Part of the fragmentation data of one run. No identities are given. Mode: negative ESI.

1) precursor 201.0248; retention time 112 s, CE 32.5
strong (>30%): 59.012
medium (5-30%): 157.035 201.025
weak (<5%): 159.014

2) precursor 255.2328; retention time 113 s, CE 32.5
strong (>30%): 255.233
weak (<5%): 246.197 246.908

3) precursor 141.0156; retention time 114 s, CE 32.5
strong (>30%): 59.012

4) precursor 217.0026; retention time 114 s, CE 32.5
strong (>30%): 59.012 174.991 217.003
weak (<5%): 134.044 175.050

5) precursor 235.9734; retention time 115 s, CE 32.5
strong (>30%): 59.012
medium (5-30%): 191.983
weak (<5%): 90.959 133.940 208.949

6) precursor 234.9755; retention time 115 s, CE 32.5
strong (>30%): 59.012
medium (5-30%): 207.951
weak (<5%): 123.034 148.939 190.986

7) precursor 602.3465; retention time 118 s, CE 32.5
strong (>30%): 303.233
medium (5-30%): 59.012 242.080 259.243 528.314
weak (<5%): 67.068 78.958 170.178 280.043 450.546

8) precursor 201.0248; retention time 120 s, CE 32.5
strong (>30%): 59.012
medium (5-30%): 157.035 201.025
weak (<5%): 159.014

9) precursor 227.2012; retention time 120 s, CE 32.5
strong (>30%): 227.201
weak (<5%): 50.153 53.476 54.534 59.803 91.567 94.669 99.156 123.732 126.714 165.617 189.086

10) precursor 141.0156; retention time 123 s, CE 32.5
strong (>30%): 59.012

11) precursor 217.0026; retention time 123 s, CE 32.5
strong (>30%): 59.012 174.991
medium (5-30%): 217.003
weak (<5%): 131.970

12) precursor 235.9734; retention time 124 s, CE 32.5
strong (>30%): 59.012
medium (5-30%): 191.983
weak (<5%): 60.016 164.098 203.989 208.949 235.973

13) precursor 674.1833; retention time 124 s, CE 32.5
strong (>30%): 511.157 602.158
medium (5-30%): 177.925 327.899 412.096 570.176

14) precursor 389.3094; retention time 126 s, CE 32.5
strong (>30%): 59.012
weak (<5%): 64.935 93.935 108.919 222.099 300.207

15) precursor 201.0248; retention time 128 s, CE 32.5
strong (>30%): 59.012
medium (5-30%): 157.034 201.025
weak (<5%): 87.007 159.014

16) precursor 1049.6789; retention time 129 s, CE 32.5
strong (>30%): 255.233 480.309
medium (5-30%): 224.069
weak (<5%): 78.957

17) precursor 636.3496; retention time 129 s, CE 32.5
strong (>30%): 59.012 141.016
medium (5-30%): 113.023 255.232
weak (<5%): 56.905 63.032 154.828 194.222 206.193 228.927 324.891 358.268 498.459

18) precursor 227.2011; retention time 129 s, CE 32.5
strong (>30%): 227.201
weak (<5%): 74.070

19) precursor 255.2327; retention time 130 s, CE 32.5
strong (>30%): 255.233
weak (<5%): 255.191

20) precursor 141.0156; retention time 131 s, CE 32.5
strong (>30%): 59.012

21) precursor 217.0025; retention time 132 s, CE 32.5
strong (>30%): 59.012 174.992
medium (5-30%): 217.003
weak (<5%): 120.117

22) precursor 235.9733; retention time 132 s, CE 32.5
strong (>30%): 59.012
medium (5-30%): 132.047 191.983
weak (<5%): 53.033 61.931 71.056 101.879 173.819 208.952 235.972

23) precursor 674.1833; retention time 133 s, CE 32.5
strong (>30%): 511.159 602.167
medium (5-30%): 67.914 110.102 174.795 244.233 570.171

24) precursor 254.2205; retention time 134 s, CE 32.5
strong (>30%): 254.221
weak (<5%): 78.975 80.947 101.053

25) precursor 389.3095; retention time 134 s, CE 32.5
strong (>30%): 59.012
weak (<5%): 91.564

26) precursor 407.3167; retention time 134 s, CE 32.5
strong (>30%): 139.039
medium (5-30%): 95.048
weak (<5%): 95.043 135.135 192.931 389.256

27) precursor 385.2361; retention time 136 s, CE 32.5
strong (>30%): 303.233
medium (5-30%): 59.012 102.874 134.886 227.289 259.243 357.121

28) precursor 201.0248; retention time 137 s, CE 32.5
strong (>30%): 59.012
medium (5-30%): 157.035 201.025
weak (<5%): 87.007 159.014

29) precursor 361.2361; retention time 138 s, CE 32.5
strong (>30%): 279.233
medium (5-30%): 59.012
weak (<5%): 361.235

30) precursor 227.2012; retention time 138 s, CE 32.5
strong (>30%): 227.201
weak (<5%): 181.919 223.206

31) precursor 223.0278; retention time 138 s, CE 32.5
strong (>30%): 223.028
medium (5-30%): 59.012
weak (<5%): 117.085 192.944 209.822 220.877

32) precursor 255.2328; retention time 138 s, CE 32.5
strong (>30%): 255.233

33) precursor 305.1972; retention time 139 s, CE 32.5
strong (>30%): 219.087 289.165 305.197
medium (5-30%): 59.012 173.016 225.234

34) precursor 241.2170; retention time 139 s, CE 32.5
strong (>30%): 241.217
medium (5-30%): 225.026
weak (<5%): 171.077

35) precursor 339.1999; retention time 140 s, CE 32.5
strong (>30%): 339.200
medium (5-30%): 183.012
weak (<5%): 97.991 102.866

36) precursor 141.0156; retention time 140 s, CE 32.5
strong (>30%): 59.012

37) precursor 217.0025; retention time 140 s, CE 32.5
strong (>30%): 59.012 174.991
medium (5-30%): 217.002
weak (<5%): 50.908 51.025 60.993 92.859 119.081 163.206

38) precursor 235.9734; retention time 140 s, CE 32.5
strong (>30%): 59.012
medium (5-30%): 191.983
weak (<5%): 58.073 79.938 132.048 175.874

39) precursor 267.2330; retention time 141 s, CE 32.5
strong (>30%): 267.233
weak (<5%): 211.851 214.255

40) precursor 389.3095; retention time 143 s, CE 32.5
strong (>30%): 59.012

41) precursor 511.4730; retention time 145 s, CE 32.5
strong (>30%): 255.233

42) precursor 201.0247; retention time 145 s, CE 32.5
strong (>30%): 59.012
medium (5-30%): 87.007 157.034 201.025
weak (<5%): 113.059 159.014

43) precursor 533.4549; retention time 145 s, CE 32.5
strong (>30%): 255.233
medium (5-30%): 533.454

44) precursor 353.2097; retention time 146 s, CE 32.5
strong (>30%): 255.233
medium (5-30%): 59.012
weak (<5%): 114.932 169.789

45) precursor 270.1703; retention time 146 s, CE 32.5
strong (>30%): 53.955 241.093 252.728

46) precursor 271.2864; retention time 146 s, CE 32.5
strong (>30%): 271.287
weak (<5%): 53.166 65.733 68.218 91.566 101.454 124.328 136.785 216.633

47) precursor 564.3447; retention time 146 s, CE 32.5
strong (>30%): 564.345
medium (5-30%): 52.060 55.079 59.044 92.971 380.995 425.409

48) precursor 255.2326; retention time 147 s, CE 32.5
strong (>30%): 255.233

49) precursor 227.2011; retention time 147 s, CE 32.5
strong (>30%): 227.201
weak (<5%): 97.041

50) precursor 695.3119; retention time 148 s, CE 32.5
strong (>30%): 59.012
medium (5-30%): 695.312
weak (<5%): 78.958

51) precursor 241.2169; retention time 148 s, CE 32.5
strong (>30%): 241.217
medium (5-30%): 225.025
weak (<5%): 59.012 65.977 93.883 106.934 128.863 171.049 177.828 215.813

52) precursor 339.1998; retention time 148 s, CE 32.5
strong (>30%): 339.200
medium (5-30%): 183.011
weak (<5%): 235.936 255.232 325.698

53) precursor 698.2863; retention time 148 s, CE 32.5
strong (>30%): 61.987
medium (5-30%): 59.012
weak (<5%): 61.016 263.153 428.217

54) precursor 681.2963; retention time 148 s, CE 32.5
strong (>30%): 52.083 63.069 78.957 116.084 117.893 207.998 261.127 308.228 423.162 486.542 545.444

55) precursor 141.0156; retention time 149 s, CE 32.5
strong (>30%): 59.012

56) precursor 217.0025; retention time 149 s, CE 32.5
strong (>30%): 59.012 174.991
medium (5-30%): 217.003
weak (<5%): 168.075

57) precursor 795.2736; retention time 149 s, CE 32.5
strong (>30%): 100.932 115.919 158.974
medium (5-30%): 62.936 102.037 111.062

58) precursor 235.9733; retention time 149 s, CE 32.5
strong (>30%): 59.012
medium (5-30%): 79.938 132.048 191.983
weak (<5%): 54.944 152.096

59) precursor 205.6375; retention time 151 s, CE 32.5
strong (>30%): 85.924 88.997 92.015

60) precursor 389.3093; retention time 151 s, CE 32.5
strong (>30%): 59.012

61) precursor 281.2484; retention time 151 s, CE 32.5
strong (>30%): 281.249

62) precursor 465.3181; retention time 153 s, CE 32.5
strong (>30%): 96.959
medium (5-30%): 78.957 140.011 196.037 268.272
weak (<5%): 197.040 267.270

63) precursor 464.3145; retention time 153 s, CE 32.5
strong (>30%): 78.957 140.010 196.037 267.269 464.315
medium (5-30%): 152.995 403.261
weak (<5%): 122.000 166.026 265.253

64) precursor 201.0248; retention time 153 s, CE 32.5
strong (>30%): 59.012
medium (5-30%): 157.034 201.025
weak (<5%): 87.007 159.014

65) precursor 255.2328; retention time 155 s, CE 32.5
strong (>30%): 255.233
weak (<5%): 255.288

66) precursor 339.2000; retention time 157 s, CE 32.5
strong (>30%): 339.200
medium (5-30%): 183.011
weak (<5%): 103.043 133.169 146.170 163.112 185.066 256.281 322.110

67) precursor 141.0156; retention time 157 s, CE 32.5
strong (>30%): 59.012

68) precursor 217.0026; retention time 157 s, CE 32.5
strong (>30%): 59.012 174.992
medium (5-30%): 217.003
weak (<5%): 72.007 132.981 153.837

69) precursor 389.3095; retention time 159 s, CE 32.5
strong (>30%): 59.012

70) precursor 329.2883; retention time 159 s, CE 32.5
strong (>30%): 329.288
medium (5-30%): 74.989 311.277 313.258
weak (<5%): 51.007 93.000 103.948 118.957 230.210 287.162

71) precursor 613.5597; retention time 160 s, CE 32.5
strong (>30%): 283.264

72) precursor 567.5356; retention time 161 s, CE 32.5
strong (>30%): 283.264

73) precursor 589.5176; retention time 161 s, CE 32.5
strong (>30%): 283.264
medium (5-30%): 589.516

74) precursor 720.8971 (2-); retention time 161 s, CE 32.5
strong (>30%): 290.088
medium (5-30%): 201.924 270.379 280.268 581.185 592.102 699.561 894.817 904.359 1321.594

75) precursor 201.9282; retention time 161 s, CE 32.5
strong (>30%): 59.012
medium (5-30%): 52.982 60.015 83.960

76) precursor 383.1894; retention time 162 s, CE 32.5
strong (>30%): 83.049 99.924 113.023 116.927 383.191
medium (5-30%): 53.022 58.993 69.033 81.033 100.933 111.911 115.919 283.265

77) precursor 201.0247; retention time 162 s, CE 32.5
strong (>30%): 59.012
medium (5-30%): 87.007 157.035 201.025
weak (<5%): 159.014

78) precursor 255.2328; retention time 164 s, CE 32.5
strong (>30%): 255.233
weak (<5%): 255.288

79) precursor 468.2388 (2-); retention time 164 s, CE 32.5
strong (>30%): 78.957 91.566 96.968 241.012 255.233 303.234 390.257
medium (5-30%): 71.164 79.117 104.138 115.730 152.995 280.982 408.269

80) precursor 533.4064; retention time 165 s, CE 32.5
strong (>30%): 59.012 473.387
medium (5-30%): 113.953 233.021

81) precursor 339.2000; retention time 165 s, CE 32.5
strong (>30%): 339.200
medium (5-30%): 183.011
weak (<5%): 82.922 90.008 115.938 194.091 206.839 237.000

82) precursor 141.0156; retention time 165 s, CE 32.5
strong (>30%): 59.012

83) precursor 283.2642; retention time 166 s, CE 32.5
strong (>30%): 283.264

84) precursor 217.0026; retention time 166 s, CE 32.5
strong (>30%): 59.012 174.991
medium (5-30%): 217.003
weak (<5%): 140.846 183.928

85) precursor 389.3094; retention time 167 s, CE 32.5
strong (>30%): 59.012

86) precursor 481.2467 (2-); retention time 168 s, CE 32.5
strong (>30%): 78.957 96.968 241.012 281.248 303.233
medium (5-30%): 91.563 91.569 132.784 152.995 211.206 223.002 490.342 607.603 631.460

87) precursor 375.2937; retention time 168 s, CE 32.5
strong (>30%): 96.062 105.106 122.051 302.318

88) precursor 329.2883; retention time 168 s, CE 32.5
strong (>30%): 329.288
medium (5-30%): 74.989 311.277 313.257
weak (<5%): 280.764 295.834

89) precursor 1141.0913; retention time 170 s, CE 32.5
strong (>30%): 127.075 171.065 189.076
weak (<5%): 143.070 267.241 290.152

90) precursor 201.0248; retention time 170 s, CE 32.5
strong (>30%): 59.012
medium (5-30%): 87.007 157.035 201.025
weak (<5%): 113.059 159.014

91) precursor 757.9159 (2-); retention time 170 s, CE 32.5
strong (>30%): 113.023 290.089 673.233 835.282
medium (5-30%): 280.264 283.264 438.143 470.155 536.501 572.185 655.223 757.917 836.292 1400.607

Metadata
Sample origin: Homo sapiens
Mass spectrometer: Thermo Q Exactive Orbitrap
Sample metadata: extract: methanol; material: whole blood; method: reversed-phase C18, negative mode; clinical group: maple syrup urine disease; sample source: Whole blood; chromatography: Reversed phase; Phenomenex Kinetex C18 (30 x 2.1mm,1.7um)
Title: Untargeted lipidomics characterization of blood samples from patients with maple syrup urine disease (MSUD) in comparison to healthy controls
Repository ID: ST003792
